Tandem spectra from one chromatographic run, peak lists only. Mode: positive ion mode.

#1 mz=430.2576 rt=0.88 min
strong (>30%): 430.2578 413.1955 279.1239 251.1268 133.0654
medium (5-30%): 395.1808 385.1999 263.1278 88.1142
weak (<5%): 377.2809 151.0753 133.1026 119.0868 105.0698

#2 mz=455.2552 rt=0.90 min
strong (>30%): 455.2549
medium (5-30%): 438.2360 119.0852 59.0629
weak (<5%): 395.2175 120.0892

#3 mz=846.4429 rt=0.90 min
strong (>30%): 415.2112
medium (5-30%): 846.4439 432.2367 281.1385 119.0857
weak (<5%): 397.1986 135.0801

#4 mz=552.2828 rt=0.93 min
strong (>30%): 552.2825 451.1653
medium (5-30%): 496.2233 433.1537 395.1035 387.1913 377.0906 331.1313
weak (<5%): 535.4024 517.3923

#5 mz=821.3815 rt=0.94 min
strong (>30%): 821.3824 437.1935 407.1827
medium (5-30%): 453.1687
weak (<5%): 479.2409 423.1595

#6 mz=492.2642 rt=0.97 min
strong (>30%): 492.2676
medium (5-30%): 475.2967 475.2543 419.2292 363.1821 307.1046 251.0536 184.0723 119.0879 88.1144
weak (<5%): 475.3251 474.3747 407.1824 363.1615

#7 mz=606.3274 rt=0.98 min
strong (>30%): 606.3184 451.1638 256.2979
medium (5-30%): 589.2596 574.3621 550.2874 550.1285 526.4155 490.1320 395.1050 102.1268 100.1115
weak (<5%): 546.1714 97.0990

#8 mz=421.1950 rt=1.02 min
strong (>30%): 421.1964
weak (<5%): 386.3569 377.2013 338.2076 326.0442 287.1544 257.0108 256.9908 198.9647 154.9306 153.0766

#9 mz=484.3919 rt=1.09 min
strong (>30%): 484.3858 467.3663 449.3611 431.3515
medium (5-30%): 421.3645 413.3419 403.3545 389.3407 327.2008 133.0857 89.0610 88.1136
weak (<5%): 395.3269 177.1107

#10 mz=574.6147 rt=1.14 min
strong (>30%): 256.3006
medium (5-30%): 257.3038
weak (<5%): 258.3068

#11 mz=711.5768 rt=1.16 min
strong (>30%): 256.3000
medium (5-30%): 711.5664 257.3034

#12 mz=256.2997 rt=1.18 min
strong (>30%): 256.3003
medium (5-30%): 60.0840 57.0734
weak (<5%): 85.1029 71.0880 58.0684

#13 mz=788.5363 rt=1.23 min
strong (>30%): 256.3004
medium (5-30%): 788.5446

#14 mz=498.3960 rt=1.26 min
strong (>30%): 498.4007 327.2000
medium (5-30%): 481.3705 177.1107 133.0863 89.0613
weak (<5%): 463.3728 463.3471 445.3637 427.3451 372.9795 287.2594 283.1738 221.1374

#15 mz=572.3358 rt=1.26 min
strong (>30%): 572.3309 184.0733
medium (5-30%): 257.3042 256.2982
weak (<5%): 526.3163 124.9995

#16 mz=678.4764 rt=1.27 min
strong (>30%): 678.4728 618.1784
medium (5-30%): 661.4481 617.1757
weak (<5%): 618.3004 616.2192 616.1781 335.2554 291.2311 256.2995 247.2073 177.1121 133.0871

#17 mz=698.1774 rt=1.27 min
strong (>30%): 698.1728 638.1552 256.2991
medium (5-30%): 594.1646 521.1333
weak (<5%): 656.1693

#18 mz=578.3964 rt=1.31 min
strong (>30%): 520.3377
medium (5-30%): 578.3913 502.3279 184.0733
weak (<5%): 561.2705 451.1647 104.1089

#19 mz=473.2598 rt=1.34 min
strong (>30%): 473.2650
medium (5-30%): 456.2463 59.0641
weak (<5%): 431.1596 319.2048 173.1364 119.0836

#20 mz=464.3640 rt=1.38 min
strong (>30%): 447.1709
medium (5-30%): 447.3458 429.3340 411.3214 401.3412 393.3281 391.1078 335.0478 223.1689 161.0340
weak (<5%): 279.1197 235.1593 223.0598 163.1474

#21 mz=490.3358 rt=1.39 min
strong (>30%): 490.3363 88.1138
weak (<5%): 431.1753 59.0631

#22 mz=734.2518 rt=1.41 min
strong (>30%): 616.1746
medium (5-30%): 734.2508 674.2263 638.1571
weak (<5%): 594.1661 548.3335

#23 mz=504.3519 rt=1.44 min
strong (>30%): 504.3546 102.1284
medium (5-30%): 487.3403 363.2880
weak (<5%): 487.2316 487.2136 486.2784 403.2391 329.1599 101.1097 100.1110 60.0832

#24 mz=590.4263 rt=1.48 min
strong (>30%): 590.4225
medium (5-30%): 573.3992
weak (<5%): 573.3223 531.2567 529.3658 447.2625 415.2218 291.2357 247.2036 221.1370 177.1100 133.0880 121.0632 89.0596

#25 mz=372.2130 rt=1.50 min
strong (>30%): 159.1167
medium (5-30%): 372.2148 355.1907 355.1034 309.1853 205.1241 144.0952 133.0667
weak (<5%): 355.1257 157.1019 131.0863 129.0711 119.0871 105.0725

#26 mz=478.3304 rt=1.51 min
strong (>30%): 478.3275
medium (5-30%): 461.1850 436.1668 337.2737 228.9996
weak (<5%): 461.3358 460.2780 435.1732 405.1208 321.0347 306.2769 230.0092 183.0457 147.0223

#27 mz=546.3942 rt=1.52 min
strong (>30%): 528.3455 184.0737
medium (5-30%): 104.1084
weak (<5%): 544.6139 363.2901 258.1122 125.0000 86.0984

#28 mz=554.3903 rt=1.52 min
strong (>30%): 496.3391
medium (5-30%): 554.3914 478.3273 184.0734
weak (<5%): 104.1085

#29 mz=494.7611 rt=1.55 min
strong (>30%): 477.2193 476.3781 436.1898 435.1687 228.9976
medium (5-30%): 477.2409 436.1593 395.2200 256.2937 230.0022 184.0879 183.0419 165.0351

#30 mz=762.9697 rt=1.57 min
strong (>30%): 762.9770
medium (5-30%): 616.1763 515.3177
weak (<5%): 658.2906 534.2983 515.3441 496.3391 485.7786 478.3423 478.3184 475.2194 104.1085

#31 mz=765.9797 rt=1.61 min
strong (>30%): 518.3206
medium (5-30%): 765.9844 459.2476
weak (<5%): 519.3203 104.1076

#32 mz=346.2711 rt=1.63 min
strong (>30%): 346.2746 329.0039
medium (5-30%): 329.2597 329.0815 311.2556 252.9982 251.0050 176.9915 174.9921 98.9857
weak (<5%): 302.0318 284.0173 247.1645 171.0126

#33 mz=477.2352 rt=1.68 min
strong (>30%): 435.1695 229.0035
medium (5-30%): 379.1070 183.0419 165.0319 147.0218 117.0115
weak (<5%): 417.1617 361.0993

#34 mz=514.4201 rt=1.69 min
strong (>30%): 514.4216 458.1553
medium (5-30%): 497.3988 457.1491 433.3719 415.2114 329.2076 328.2052 327.2036 250.9852 133.0851 119.0858 100.1136
weak (<5%): 469.3893

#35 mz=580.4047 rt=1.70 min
strong (>30%): 522.3555
medium (5-30%): 580.4045 539.1397 504.3447 184.0735
weak (<5%): 497.0923

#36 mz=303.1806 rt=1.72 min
strong (>30%): 303.1784 285.1739 121.0115 119.0833
medium (5-30%): 285.2178 242.9789 220.9724 215.1809 203.0961 201.1617 190.9961 180.9799 174.1254 131.0875

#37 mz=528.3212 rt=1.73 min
strong (>30%): 528.3150 469.2882
medium (5-30%): 511.2863 487.2095 425.2597 387.2951 161.0190 104.1091
weak (<5%): 511.4035 511.3240 501.2277 415.2107 345.3029 339.2809

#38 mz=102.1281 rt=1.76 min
strong (>30%): 102.1296 60.0477
medium (5-30%): 60.0845
weak (<5%): 74.0993 72.0833 58.0679 57.0727

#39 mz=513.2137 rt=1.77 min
strong (>30%): 513.2123 457.1507
medium (5-30%): 250.9834
weak (<5%): 393.1761

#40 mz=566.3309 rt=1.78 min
strong (>30%): 566.3293 549.2817 465.1805 463.2192 325.1262 133.0658 119.0869
medium (5-30%): 531.4391 507.2354 503.4076 429.1902 415.2140 297.1311 102.1285

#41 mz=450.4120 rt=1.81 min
strong (>30%): 450.4136 433.1574 88.1132
medium (5-30%): 433.2528 433.2188 432.3493 414.3505 392.3008 390.1903 367.2029 349.1816 321.0392 319.1904
weak (<5%): 415.3389

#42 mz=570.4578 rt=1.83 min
strong (>30%): 570.4551 371.2270
medium (5-30%): 553.4288 177.1122 133.0862 89.0612
weak (<5%): 512.3630 511.2811 327.2018 283.1761 265.1653 221.1381

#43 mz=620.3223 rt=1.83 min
strong (>30%): 620.3210 184.0735
medium (5-30%): 603.4117 561.3132 560.3556 560.3036 544.3328 521.2394 504.2673 501.2311 465.1754 321.2273
weak (<5%): 602.4760 457.2046

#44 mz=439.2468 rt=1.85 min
strong (>30%): 439.2486 319.1953
medium (5-30%): 379.2191 263.1287 135.0807
weak (<5%): 337.2097 320.1955 305.1784 207.0989 159.1147 133.0635 119.0874

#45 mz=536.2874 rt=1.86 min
strong (>30%): 435.1698
medium (5-30%): 536.2925 491.2305 379.1081 229.0039 183.0416 165.0305
weak (<5%): 519.4078 519.2649 501.3987 491.2685

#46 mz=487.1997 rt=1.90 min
strong (>30%): 487.2019
medium (5-30%): 353.1214 219.0553
weak (<5%): 470.3837 470.2720 443.3159 429.2248 428.2961 367.1531 157.0657 88.1135

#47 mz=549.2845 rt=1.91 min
strong (>30%): 549.2921
medium (5-30%): 532.2804 59.0636
weak (<5%): 531.3638 504.2586 490.2357 437.1952 435.1720 398.1963 185.0767 184.0735 120.0892 119.0860 104.1094

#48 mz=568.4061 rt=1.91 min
strong (>30%): 510.3559
medium (5-30%): 568.4056 492.3443 184.0732
weak (<5%): 104.1082

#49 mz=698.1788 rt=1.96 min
strong (>30%): 698.1778 638.1542
medium (5-30%): 656.1688 594.1679 521.1371

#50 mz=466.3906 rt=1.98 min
strong (>30%): 449.3627 431.3508 413.3409 403.3571
medium (5-30%): 389.3439 385.3414 319.2650 279.2300 259.0154 239.1492 213.0546 145.1042
weak (<5%): 395.3205 185.1336

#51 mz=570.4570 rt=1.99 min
strong (>30%): 570.4555 371.2278
medium (5-30%): 553.4302 177.1122 133.0868 89.0614
weak (<5%): 512.3618 327.2013 283.1757 265.1656 221.1391

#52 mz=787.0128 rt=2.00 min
strong (>30%): 256.2998
medium (5-30%): 787.0048 532.3380 473.2621 257.3024
weak (<5%): 533.3354 511.3496 510.3548

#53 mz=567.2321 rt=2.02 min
strong (>30%): 567.2370
medium (5-30%): 526.2371 507.3056 466.1859 447.2731 403.2883 59.0640
weak (<5%): 550.4724 549.4321 522.2557 509.3761 465.1768 383.9708 259.0173

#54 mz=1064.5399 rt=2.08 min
strong (>30%): 576.3254
medium (5-30%): 1064.5272 531.2727
weak (<5%): 616.1760

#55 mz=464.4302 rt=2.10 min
strong (>30%): 464.4269 292.2990 171.1373 88.1131
medium (5-30%): 447.3533 447.3113 446.3075 429.3258 390.2750 310.3109 303.2368 282.0464 223.1682
weak (<5%): 401.3316

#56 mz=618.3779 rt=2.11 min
strong (>30%): 618.3759 88.1134
weak (<5%): 616.4088 559.1686 531.2696

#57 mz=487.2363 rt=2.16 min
strong (>30%): 487.2368
medium (5-30%): 281.0713 235.1096 217.0990
weak (<5%): 446.1196 444.2573 431.1653 427.2869 281.1270 197.0156 151.0515 149.0392 135.1172 133.0428

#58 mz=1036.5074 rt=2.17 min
strong (>30%): 1036.5107 548.2990 531.2728
weak (<5%): 546.3419 532.2991 489.2112 411.1795 397.1998 119.0855

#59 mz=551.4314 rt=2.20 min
strong (>30%): 551.4323 534.2861 295.1941
medium (5-30%): 120.0892 119.0860
weak (<5%): 534.1952 439.1404 399.2091 237.1615

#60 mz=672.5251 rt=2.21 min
strong (>30%): 672.5224 459.2801
medium (5-30%): 613.3477 552.4374 489.3550 295.1940 177.1116 133.0860
weak (<5%): 655.4985 612.4789 551.4312 415.2527 296.1984 89.0611

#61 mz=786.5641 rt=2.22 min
strong (>30%): 256.2998
medium (5-30%): 786.5621 530.3782
weak (<5%): 666.3848 665.3786

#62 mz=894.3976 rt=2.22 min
strong (>30%): 894.3961 638.1573
medium (5-30%): 656.1665 594.1675 521.1390

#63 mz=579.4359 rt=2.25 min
strong (>30%): 561.4906 534.2893 301.2122
medium (5-30%): 561.4677 561.2559 549.3760 524.3649 523.3666 521.3331 519.3311 478.1766 421.2592 184.0733 119.0859

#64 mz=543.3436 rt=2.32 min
strong (>30%): 543.3434
medium (5-30%): 513.8099 506.3593 104.1072
weak (<5%): 506.2928 504.7960 459.2287 459.2071 447.2229 341.3046 330.2081 329.2019 162.9467 59.0636

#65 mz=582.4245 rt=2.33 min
strong (>30%): 524.3705
medium (5-30%): 582.4244 506.3600 184.0733
weak (<5%): 104.1079

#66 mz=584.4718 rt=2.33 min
strong (>30%): 584.4709 371.2271
medium (5-30%): 567.4456 526.3765 177.1129 133.0863 89.0612
weak (<5%): 525.3758 327.2017 283.1746 265.1637 221.1382

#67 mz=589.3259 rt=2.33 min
strong (>30%): 589.3256
medium (5-30%): 59.0632
weak (<5%): 587.5200 587.4471 571.4379 547.3549 546.3519

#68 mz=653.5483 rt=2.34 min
strong (>30%): 653.5424
medium (5-30%): 59.0633
weak (<5%): 636.3105 636.2451 635.4319 525.3508 524.3563 185.0751 184.0807 184.0691 123.0927

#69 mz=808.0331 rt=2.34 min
strong (>30%): 546.3498
medium (5-30%): 808.0328 487.2788
weak (<5%): 547.3533 543.3408 104.1075

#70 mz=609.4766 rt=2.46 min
strong (>30%): 609.4716 327.2271
weak (<5%): 574.4512 551.3891 489.3258 184.0725

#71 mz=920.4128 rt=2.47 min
strong (>30%): 920.4099 638.1564
medium (5-30%): 594.1646
weak (<5%): 656.1656 521.1390

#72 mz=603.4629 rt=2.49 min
strong (>30%): 603.4672 321.2119
weak (<5%): 542.2309 339.2212 101.1100

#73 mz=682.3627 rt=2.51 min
strong (>30%): 682.3632
medium (5-30%): 637.3055 581.2425
weak (<5%): 525.1819 393.0867 337.0266

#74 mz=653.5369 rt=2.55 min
strong (>30%): 637.3022 581.2426
medium (5-30%): 636.3063 636.2814 635.2736 525.1833 123.0928 59.0623
weak (<5%): 616.1622 593.2922 580.2374 553.2495 184.0776 88.1139

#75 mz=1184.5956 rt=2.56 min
strong (>30%): 1184.5988 531.2734
medium (5-30%): 637.3008 548.3008 397.2012
weak (<5%): 411.1794 119.0865

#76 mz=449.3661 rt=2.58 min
strong (>30%): 449.3617
medium (5-30%): 431.4062 431.3646 431.3473 413.3443 403.3634 391.2064 59.0625
weak (<5%): 345.2432 59.0688

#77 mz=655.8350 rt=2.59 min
strong (>30%): 639.3113 638.3091 582.2463
medium (5-30%): 637.3046 583.2491 581.2393 526.1830
weak (<5%): 640.3157 527.1844 525.1807 394.0889 393.0870 337.0228

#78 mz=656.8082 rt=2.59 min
strong (>30%): 639.3114 637.3054 583.2480 581.2409
medium (5-30%): 656.8079 654.3302 640.3151 638.3094 584.2535 582.2433 527.1839 525.1781
weak (<5%): 648.2973 526.1812

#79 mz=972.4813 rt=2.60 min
strong (>30%): 654.3337 637.3054
medium (5-30%): 972.4802 638.3123 581.2429
weak (<5%): 655.3355 525.1818

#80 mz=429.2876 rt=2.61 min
strong (>30%): 309.2094
medium (5-30%): 369.2484 369.2262
weak (<5%): 383.3489 88.1172

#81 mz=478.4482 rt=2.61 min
strong (>30%): 478.4496 88.1137
weak (<5%): 460.1925 418.1836 415.3613

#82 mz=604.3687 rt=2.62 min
strong (>30%): 604.3626
medium (5-30%): 531.2715 119.0872 74.0985
weak (<5%): 563.3930 531.3118 397.2034 263.1216 195.1057 133.0619

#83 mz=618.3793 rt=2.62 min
strong (>30%): 618.3799 88.1131
weak (<5%): 603.1636 559.1816 559.1627 558.3491 558.1689 531.2775 500.1638 340.2499 339.2497 338.2411 337.2357 119.0872

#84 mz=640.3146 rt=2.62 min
strong (>30%): 640.3135 584.2491
medium (5-30%): 583.2460 528.1874
weak (<5%): 623.3219 582.2466 528.1548 527.1883 526.1949 396.0975 395.0929 394.0911 339.0279 338.0300

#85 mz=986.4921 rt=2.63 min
strong (>30%): 986.4930 682.3629 637.3039
medium (5-30%): 683.3617 660.2840 659.2822 654.3282 638.3059 581.2428
weak (<5%): 676.2719 675.2678

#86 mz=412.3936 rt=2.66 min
strong (>30%): 412.3880 377.3359
medium (5-30%): 395.3536 394.3758 370.2018 359.3333 325.2866 256.2677 197.1279 134.0694 133.0637 100.1138 88.1142 59.0637

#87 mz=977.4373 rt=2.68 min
strong (>30%): 977.4445 659.2810
medium (5-30%): 917.3951 917.2353 915.3917 707.2859 675.2630 660.2966 565.1110 553.2628 447.3741 447.3346 369.3100 369.3022

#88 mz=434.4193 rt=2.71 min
strong (>30%): 434.4216 88.1142
medium (5-30%): 417.2235 399.3231 378.0973 351.2050 349.2248
weak (<5%): 417.3389 417.3158 417.3000 416.3545 377.0912 322.0368 119.0846

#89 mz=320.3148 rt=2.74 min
strong (>30%): 320.3176 303.2898 107.0717 89.0614
weak (<5%): 219.1072 200.0604 102.1333 85.1041 71.0874 57.0734

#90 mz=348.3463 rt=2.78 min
strong (>30%): 348.3443 331.0016
medium (5-30%): 331.1886 313.2797 263.1583 253.0048 252.9867 176.9897 143.1483 133.0685 113.0620 98.9859
weak (<5%): 306.1763 119.0842

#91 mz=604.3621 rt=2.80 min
strong (>30%): 604.3598
medium (5-30%): 531.2700 397.1883 74.0981
weak (<5%): 559.3066 463.3529 411.1722 324.2859 324.2631 184.0721 119.0840 118.1212 111.0409 88.1107

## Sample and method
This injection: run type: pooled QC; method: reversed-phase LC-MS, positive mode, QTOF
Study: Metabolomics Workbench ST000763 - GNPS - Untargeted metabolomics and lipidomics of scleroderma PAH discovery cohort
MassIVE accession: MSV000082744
